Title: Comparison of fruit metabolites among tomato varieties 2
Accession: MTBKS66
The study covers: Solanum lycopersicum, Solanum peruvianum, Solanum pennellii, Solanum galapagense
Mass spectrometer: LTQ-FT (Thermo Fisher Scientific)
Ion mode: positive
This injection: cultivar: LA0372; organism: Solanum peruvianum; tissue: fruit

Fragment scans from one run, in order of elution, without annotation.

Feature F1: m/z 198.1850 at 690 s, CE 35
71.101:145 83.058:999 86.039:143 97.119:928 100.089:411 109.064:133 111.150:339 125.055:177 135.126:102 139.083:104 154.088:115 163.064:152 180.075:470 181.211:84

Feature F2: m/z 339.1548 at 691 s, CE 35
160.099:999 177.145:682 201.031:20 202.135:27 219.156:12 292.194:17 303.176:18 304.238:20 310.096:11 322.068:644

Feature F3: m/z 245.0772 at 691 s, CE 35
113.042:999 133.153:14 146.171:11 170.052:25 199.199:39 201.157:15 203.199:16 204.147:12 214.995:14 216.143:57 227.127:141 235.911:12 238.889:15

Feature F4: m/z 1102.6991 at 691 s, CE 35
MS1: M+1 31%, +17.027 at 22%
339.285:63 485.281:141 486.352:144 607.334:68 608.231:84 647.403:153 648.354:223 665.205:589 666.209:999 892.282:102 893.372:97 971.366:97 1044.365:264 1084.482:280

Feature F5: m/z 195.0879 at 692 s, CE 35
133.119:37 138.110:999 151.091:19 177.110:42

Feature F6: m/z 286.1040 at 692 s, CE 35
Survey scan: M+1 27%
86.108:217 123.148:251 124.145:999 147.188:261 169.004:424 173.920:273 198.215:202 225.276:533 240.172:698 242.113:664 244.141:817 244.996:323 268.129:746 277.211:723

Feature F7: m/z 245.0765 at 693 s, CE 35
113.026:999 169.998:62 174.939:15 179.050:14 199.202:27 201.115:11 203.077:23 203.963:22 215.976:72 217.060:11 227.067:178 227.981:13 230.101:16 236.278:21

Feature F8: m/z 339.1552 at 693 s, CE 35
160.110:999 177.146:649 201.257:18 202.162:20 219.111:12 292.286:15 303.137:20 304.297:20 321.321:41 322.144:533

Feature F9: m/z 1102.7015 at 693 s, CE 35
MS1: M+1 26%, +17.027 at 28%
339.230:56 485.345:152 486.216:162 607.362:82 608.310:67 647.243:211 648.399:229 665.344:673 666.384:999 892.409:140 893.408:89 989.477:58 1044.401:291 1084.470:485

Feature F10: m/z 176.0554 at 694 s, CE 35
130.044:154 157.956:999

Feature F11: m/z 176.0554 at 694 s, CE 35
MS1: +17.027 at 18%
130.069:153 158.021:999

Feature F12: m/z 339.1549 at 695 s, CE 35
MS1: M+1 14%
160.121:999 177.065:665 201.159:18 202.139:24 219.185:14 286.251:17 292.117:14 303.147:15 304.064:17 310.161:13 322.072:578 330.755:19

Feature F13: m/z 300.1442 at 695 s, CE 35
121.062:367 138.094:999 264.134:21 282.177:97

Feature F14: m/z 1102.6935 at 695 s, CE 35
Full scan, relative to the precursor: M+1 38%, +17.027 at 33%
485.276:137 486.227:191 607.253:97 608.321:114 647.230:219 648.232:284 665.286:692 666.280:999 892.348:102 893.423:124 971.236:122 989.478:65 1044.338:307 1084.515:541

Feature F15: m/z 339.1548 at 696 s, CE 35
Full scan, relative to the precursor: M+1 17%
160.148:999 177.143:666 201.110:17 202.118:27 219.164:12 286.286:13 292.245:22 303.148:21 304.224:14 321.280:48 322.165:533

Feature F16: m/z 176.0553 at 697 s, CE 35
130.082:144 157.995:999

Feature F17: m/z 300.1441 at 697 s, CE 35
91.056:12 121.066:342 138.122:999 264.192:16 282.121:98

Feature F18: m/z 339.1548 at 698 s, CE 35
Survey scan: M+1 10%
160.088:999 177.078:700 201.165:17 202.251:29 219.159:12 292.159:12 303.256:17 304.206:18 321.213:42 322.147:512

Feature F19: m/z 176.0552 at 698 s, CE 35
130.125:156 157.957:999

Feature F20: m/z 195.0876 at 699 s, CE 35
110.126:11 133.113:17 138.117:999 154.067:28 177.005:23

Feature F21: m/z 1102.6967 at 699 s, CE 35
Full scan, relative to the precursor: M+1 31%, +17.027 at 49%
339.081:72 485.164:96 486.163:168 487.155:65 607.224:58 608.543:81 647.299:160 648.320:121 665.328:487 666.325:999 892.440:70 1044.538:140 1074.549:61 1084.457:289

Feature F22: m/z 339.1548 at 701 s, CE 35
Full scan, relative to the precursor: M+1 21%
113.131:12 160.115:999 177.042:676 201.107:24 202.158:25 219.194:23 285.253:12 286.169:14 292.076:18 303.252:13 304.290:13 310.233:11 321.212:42 322.128:561

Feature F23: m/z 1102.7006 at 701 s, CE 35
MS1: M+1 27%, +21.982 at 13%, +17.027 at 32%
339.317:62 485.303:118 486.258:122 607.590:48 608.470:65 647.321:172 648.290:282 665.289:718 666.293:999 891.983:66 892.792:83 971.575:83 1044.434:222 1084.672:296

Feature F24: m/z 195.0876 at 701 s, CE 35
69.051:55 89.077:398 110.075:247 133.014:232 135.154:66 139.107:100 149.063:316 151.189:275 154.047:999 163.123:189 172.051:80 177.181:835 178.787:67 186.209:64

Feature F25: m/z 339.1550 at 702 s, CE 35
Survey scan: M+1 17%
112.094:11 160.108:999 177.091:667 201.168:19 202.180:24 219.178:11 226.254:13 292.195:17 303.159:19 304.162:16 310.211:11 321.389:48 322.135:483

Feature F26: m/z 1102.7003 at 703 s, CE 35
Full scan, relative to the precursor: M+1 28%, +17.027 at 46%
391.254:61 485.452:172 486.249:189 647.267:204 648.353:245 665.268:614 666.359:999 891.671:68 892.379:57 893.243:63 971.523:82 989.543:85 1044.510:245 1084.587:337

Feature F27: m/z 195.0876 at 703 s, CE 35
133.042:19 138.086:999 151.182:22 153.989:40 177.153:27

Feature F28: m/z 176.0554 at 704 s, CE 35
130.064:160 157.984:999

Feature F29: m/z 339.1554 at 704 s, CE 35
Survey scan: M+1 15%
160.119:999 177.102:694 201.095:23 202.074:22 219.060:19 226.210:11 292.111:22 303.252:17 304.246:15 321.285:42 322.236:552

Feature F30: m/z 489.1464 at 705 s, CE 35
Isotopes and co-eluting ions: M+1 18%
221.846:119 244.000:72 245.006:999 275.202:82 297.070:71 298.088:57 326.172:68 327.074:214 369.163:46 374.233:55 452.374:88 471.163:596 472.555:92 480.968:160
